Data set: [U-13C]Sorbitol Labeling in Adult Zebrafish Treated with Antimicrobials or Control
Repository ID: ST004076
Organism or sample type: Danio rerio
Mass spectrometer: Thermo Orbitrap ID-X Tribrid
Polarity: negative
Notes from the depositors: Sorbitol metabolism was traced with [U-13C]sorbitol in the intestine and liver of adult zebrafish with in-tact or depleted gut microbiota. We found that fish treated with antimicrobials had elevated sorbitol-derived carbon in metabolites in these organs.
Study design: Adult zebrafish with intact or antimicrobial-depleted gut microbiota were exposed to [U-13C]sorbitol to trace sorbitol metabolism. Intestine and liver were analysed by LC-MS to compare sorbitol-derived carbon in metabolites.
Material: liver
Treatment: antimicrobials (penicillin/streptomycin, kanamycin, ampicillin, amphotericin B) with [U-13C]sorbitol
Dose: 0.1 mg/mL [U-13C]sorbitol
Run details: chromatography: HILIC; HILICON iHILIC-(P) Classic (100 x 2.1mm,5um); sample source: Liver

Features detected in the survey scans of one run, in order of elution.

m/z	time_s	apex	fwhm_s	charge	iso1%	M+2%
677.536	74	1.7e4	3	1	53	-
673.505	74	1.6e4	3	1	52	-
693.450	74	1.5e4	4	1	38	-
627.520	74	1.1e4	3	1	64	-
279.163	74	8.7e3	4	1	22	-
411.384	74	7.1e3	3	-	-	-
705.486	74	6.7e3	3	1	46	-
341.306	74	6.0e3	3	-	-	-
655.552	74	5.8e3	3	-	-	-
625.505	74	5.6e3	3	-	-	-
506.331	74	4.4e3	4	-	-	-
673.481	74	4.3e3	3	-	-	-
239.067	74	3.5e4	6	1	12	-
653.536	74	1.5e4	3	-	-	-
671.466	74	1.5e4	4	1	43	-
679.551	74	1.3e4	3	1	55	-
436.253	74	8.7e3	3	-	-	-
295.191	74	8.6e3	8	-	-	-
695.466	74	8.5e3	4	1	38	-
489.394	74	7.7e3	7	-	-	-
497.294	74	7.6e3	7	1	42	-
597.530	74	5.2e3	3	-	-	-
131.035	74	4.2e3	3	-	-	-
327.220	74	8.2e4	4	-	-	-
434.237	74	4.9e4	5	1	30	-
365.342	74	2.1e4	4	-	-	-
339.327	74	1.5e4	4	-	-	-
313.078	74	1.0e4	6	-	-	-
353.342	74	6.7e3	5	-	-	-
128.010	74	4.4e3	29	-	-	-
524.305	75	2.6e4	5	1	47	-
410.238	75	1.2e4	5	-	-	-
360.221	75	8.8e3	5	-	-	-
315.136	75	8.2e3	4	-	-	-
357.280	75	7.1e4	5	1	24	-
239.059	75	1.9e4	6	-	-	-
242.176	75	1.5e4	6	-	-	-
338.314	75	1.4e4	3	-	-	-
135.971	75	4.8e3	4	-	-	-
299.258	75	3.8e3	3	-	-	-
229.054	76	3.6e4	3	-	-	-
408.221	76	3.4e4	4	-	-	-
409.236	76	2.5e4	4	-	-	-
657.489	76	2.5e4	3	1	39	-
390.229	76	2.4e4	4	-	-	-
386.237	76	2.0e4	3	-	-	-
445.368	76	1.8e4	4	-	-	-
325.217	76	1.5e4	4	-	-	-
322.178	76	1.3e4	3	-	-	-
171.102	76	1.3e4	7	-	-	-
165.041	76	1.3e4	5	-	-	-
596.526	76	1.2e4	5	-	-	-
366.210	76	1.0e4	4	-	-	-
112.052	76	1.0e4	5	-	-	-
81.934	76	9.2e3	3	-	-	-
429.374	76	7.8e3	7	-	-	-
412.253	76	7.6e3	3	-	-	-
388.253	76	7.4e3	4	-	-	-
82.312	76	6.8e3	5	-	-	-
655.473	76	1.0e5	3	1	45	-
362.237	76	7.4e4	4	1	20	-
363.210	76	7.2e4	4	1	22	34
355.264	76	5.8e4	5	1	27	-
328.225	76	4.4e4	4	-	-	-
328.248	76	4.2e4	5	-	-	-
337.311	76	4.0e4	5	1	30	-
81.808	76	3.7e4	5	-	-	-
423.221	76	3.2e4	4	-	-	-
315.233	76	3.1e4	4	-	-	-
173.423	76	2.9e4	5	-	-	-
354.175	76	2.8e4	6	-	-	-
629.458	76	1.7e4	3	1	45	-
344.191	76	1.5e4	2	-	-	-
463.306	76	1.5e4	2	-	-	-
631.473	76	1.4e4	3	-	-	-
380.190	76	1.3e4	6	-	-	-
358.206	76	1.3e4	5	-	-	-
375.220	76	1.2e4	3	-	-	-
229.196	76	1.1e4	3	-	-	-
82.059	76	9.7e3	4	-	-	-
443.338	76	9.6e3	4	-	-	-
343.264	76	8.5e3	3	-	-	-
343.285	76	8.5e3	4	-	-	-
356.190	76	8.1e3	6	-	-	-
75.734	76	7.8e3	4	-	-	-
611.505	76	7.4e3	4	-	-	-
317.249	76	6.1e3	4	-	-	-
478.263	76	5.3e3	4	-	-	-
81.809	77	5.4e4	4	-	-	-
417.322	77	4.0e4	5	1	36	-
311.295	77	4.0e4	4	1	30	-
609.489	77	2.8e4	3	1	36	-
297.280	77	2.8e4	4	-	-	-
295.264	77	2.6e4	4	1	32	-
315.254	77	2.5e4	5	-	-	-
82.060	77	1.9e4	4	-	-	-
69.809	77	1.8e4	4	-	-	-
328.221	77	1.6e4	5	-	-	-
70.313	77	1.4e4	3	-	-	-
339.254	77	1.2e4	4	-	-	-
